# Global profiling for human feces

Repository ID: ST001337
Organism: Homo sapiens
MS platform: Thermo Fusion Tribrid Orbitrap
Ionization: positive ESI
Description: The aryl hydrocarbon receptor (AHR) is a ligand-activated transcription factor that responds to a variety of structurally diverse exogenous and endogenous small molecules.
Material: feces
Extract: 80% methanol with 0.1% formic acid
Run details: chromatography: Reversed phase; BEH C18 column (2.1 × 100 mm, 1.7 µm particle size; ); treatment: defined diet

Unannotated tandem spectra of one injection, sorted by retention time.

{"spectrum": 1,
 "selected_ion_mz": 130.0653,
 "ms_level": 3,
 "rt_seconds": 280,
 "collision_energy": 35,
 "masses": [77.039, 95.049, 103.054, 124.111, 130.065],
 "heights": [48, 25, 189, 18, 999]}

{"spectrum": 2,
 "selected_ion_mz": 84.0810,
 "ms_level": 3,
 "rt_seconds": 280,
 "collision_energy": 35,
 "masses": [55.055, 56.050, 59.926, 72.213, 82.065, 84.081],
 "heights": [64, 330, 23, 22, 76, 999]}

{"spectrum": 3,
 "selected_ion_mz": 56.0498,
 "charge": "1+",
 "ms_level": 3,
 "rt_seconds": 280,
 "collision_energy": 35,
 "masses": [50.121, 51.493, 51.699, 52.363],
 "heights": [869, 821, 937, 999]}

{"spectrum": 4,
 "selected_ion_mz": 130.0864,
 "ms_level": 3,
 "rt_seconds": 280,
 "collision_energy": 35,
 "masses": [62.130, 64.070],
 "heights": [999, 886]}

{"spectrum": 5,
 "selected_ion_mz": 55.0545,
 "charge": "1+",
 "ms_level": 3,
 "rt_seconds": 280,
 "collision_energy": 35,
 "masses": [50.017, 50.404, 50.611, 53.110],
 "heights": [900, 893, 907, 999]}

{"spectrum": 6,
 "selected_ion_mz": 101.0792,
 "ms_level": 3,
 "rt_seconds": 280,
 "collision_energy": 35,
 "masses": [62.465, 79.361, 93.977, 96.708],
 "heights": [930, 930, 999, 937]}

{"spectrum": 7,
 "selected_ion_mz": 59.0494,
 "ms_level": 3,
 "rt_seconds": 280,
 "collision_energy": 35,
 "masses": [52.604],
 "heights": [999]}

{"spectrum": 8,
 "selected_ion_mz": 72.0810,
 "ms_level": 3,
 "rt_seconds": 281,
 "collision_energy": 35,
 "masses": [55.055, 56.050, 57.058, 70.066, 72.081],
 "heights": [97, 121, 228, 197, 999]}

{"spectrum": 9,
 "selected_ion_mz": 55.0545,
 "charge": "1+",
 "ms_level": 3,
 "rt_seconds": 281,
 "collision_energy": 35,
 "masses": [50.058, 51.032, 52.363, 53.330],
 "heights": [999, 945, 917, 891]}

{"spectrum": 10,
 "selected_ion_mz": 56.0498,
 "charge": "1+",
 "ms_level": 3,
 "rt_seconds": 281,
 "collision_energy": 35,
 "masses": [52.647, 56.050],
 "heights": [353, 999]}

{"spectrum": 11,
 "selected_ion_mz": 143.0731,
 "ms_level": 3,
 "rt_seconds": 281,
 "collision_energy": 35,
 "masses": [70.066, 90.046, 111.920, 115.054, 116.062, 117.058, 128.049, 143.073],
 "heights": [22, 49, 22, 144, 140, 139, 30, 999]}

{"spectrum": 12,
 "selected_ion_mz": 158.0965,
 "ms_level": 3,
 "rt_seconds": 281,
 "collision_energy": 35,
 "masses": [143.074, 148.181, 158.097],
 "heights": [582, 278, 999]}

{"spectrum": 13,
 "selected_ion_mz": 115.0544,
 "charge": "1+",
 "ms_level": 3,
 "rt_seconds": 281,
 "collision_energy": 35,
 "masses": [50.260, 51.624, 58.099, 69.311, 74.143, 89.039, 103.300, 115.054],
 "heights": [31, 44, 34, 29, 33, 97, 32, 999]}

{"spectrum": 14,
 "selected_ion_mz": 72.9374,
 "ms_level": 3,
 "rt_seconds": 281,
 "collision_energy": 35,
 "masses": [55.935, 65.426, 72.937],
 "heights": [437, 186, 999]}

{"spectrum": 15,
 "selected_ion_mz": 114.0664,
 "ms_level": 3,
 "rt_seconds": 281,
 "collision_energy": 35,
 "masses": [64.066, 66.122, 88.679, 109.792],
 "heights": [862, 999, 894, 996]}

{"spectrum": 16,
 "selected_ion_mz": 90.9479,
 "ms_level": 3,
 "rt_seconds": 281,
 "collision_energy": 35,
 "masses": [57.901, 80.427],
 "heights": [999, 926]}

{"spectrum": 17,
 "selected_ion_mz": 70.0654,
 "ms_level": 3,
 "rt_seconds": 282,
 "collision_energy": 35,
 "masses": [56.602, 70.065],
 "heights": [62, 999]}

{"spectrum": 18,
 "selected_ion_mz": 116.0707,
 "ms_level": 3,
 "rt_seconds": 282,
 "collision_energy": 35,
 "masses": [50.955, 51.906, 53.337, 54.478, 59.128, 66.018, 66.087, 70.065, 71.491, 71.996, 73.625, 74.671, 75.353, 76.817, 80.211, 83.982, 84.455, 86.118, 86.859, 87.043, 91.972, 98.903, 101.034, 102.239, 105.237, 106.430, 112.415, 113.014],
 "heights": [721, 703, 723, 749, 727, 837, 780, 999, 775, 863, 809, 800, 855, 795, 793, 635, 831, 701, 831, 626, 740, 664, 734, 712, 749, 933, 721, 663]}

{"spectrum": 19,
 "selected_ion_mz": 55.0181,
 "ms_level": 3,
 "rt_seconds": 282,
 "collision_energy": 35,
 "masses": [52.276, 52.581, 52.694],
 "heights": [836, 947, 999]}

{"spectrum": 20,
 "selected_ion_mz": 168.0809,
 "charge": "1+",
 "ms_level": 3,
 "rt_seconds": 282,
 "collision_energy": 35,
 "masses": [59.418, 70.491, 109.298, 148.184, 168.081],
 "heights": [31, 31, 31, 57, 999]}

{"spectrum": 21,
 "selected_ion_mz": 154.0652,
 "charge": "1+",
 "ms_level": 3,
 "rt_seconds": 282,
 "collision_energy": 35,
 "masses": [154.065, 154.124],
 "heights": [999, 103]}

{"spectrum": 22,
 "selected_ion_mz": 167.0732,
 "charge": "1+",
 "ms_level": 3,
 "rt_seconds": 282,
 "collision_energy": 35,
 "masses": [59.952, 66.912, 112.783, 142.919, 146.686, 148.169, 167.073],
 "heights": [69, 79, 81, 69, 73, 100, 999]}

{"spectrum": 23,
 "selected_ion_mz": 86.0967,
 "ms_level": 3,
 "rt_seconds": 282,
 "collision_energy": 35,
 "masses": [68.225],
 "heights": [999]}

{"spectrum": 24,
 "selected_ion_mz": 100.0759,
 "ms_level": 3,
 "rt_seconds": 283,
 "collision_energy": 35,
 "masses": [50.227, 55.055, 56.050, 56.936, 57.480, 72.238, 82.066, 87.662, 100.076],
 "heights": [57, 93, 488, 50, 54, 54, 65, 55, 999]}

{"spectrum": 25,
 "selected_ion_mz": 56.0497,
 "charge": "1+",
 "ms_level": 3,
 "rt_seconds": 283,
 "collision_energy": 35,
 "masses": [51.874, 53.490, 56.050],
 "heights": [171, 165, 999]}

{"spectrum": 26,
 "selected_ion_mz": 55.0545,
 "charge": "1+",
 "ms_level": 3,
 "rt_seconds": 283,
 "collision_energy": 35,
 "masses": [50.386, 51.665, 52.507],
 "heights": [870, 999, 936]}

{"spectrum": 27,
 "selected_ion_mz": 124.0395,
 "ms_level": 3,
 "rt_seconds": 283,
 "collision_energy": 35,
 "masses": [56.254, 78.034, 80.050, 91.379, 96.045, 124.039],
 "heights": [39, 199, 453, 46, 98, 999]}

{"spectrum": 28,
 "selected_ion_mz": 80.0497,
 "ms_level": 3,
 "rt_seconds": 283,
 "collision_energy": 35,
 "masses": [53.039, 80.050],
 "heights": [159, 999]}

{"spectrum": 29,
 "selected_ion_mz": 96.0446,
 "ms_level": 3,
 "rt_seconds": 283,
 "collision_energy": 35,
 "masses": [68.050, 78.034, 81.003, 94.250, 96.044],
 "heights": [105, 218, 38, 38, 999]}

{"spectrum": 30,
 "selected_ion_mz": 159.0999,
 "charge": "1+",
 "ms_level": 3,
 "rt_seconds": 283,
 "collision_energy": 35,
 "masses": [143.072, 144.076, 148.164, 159.099],
 "heights": [263, 999, 252, 807]}
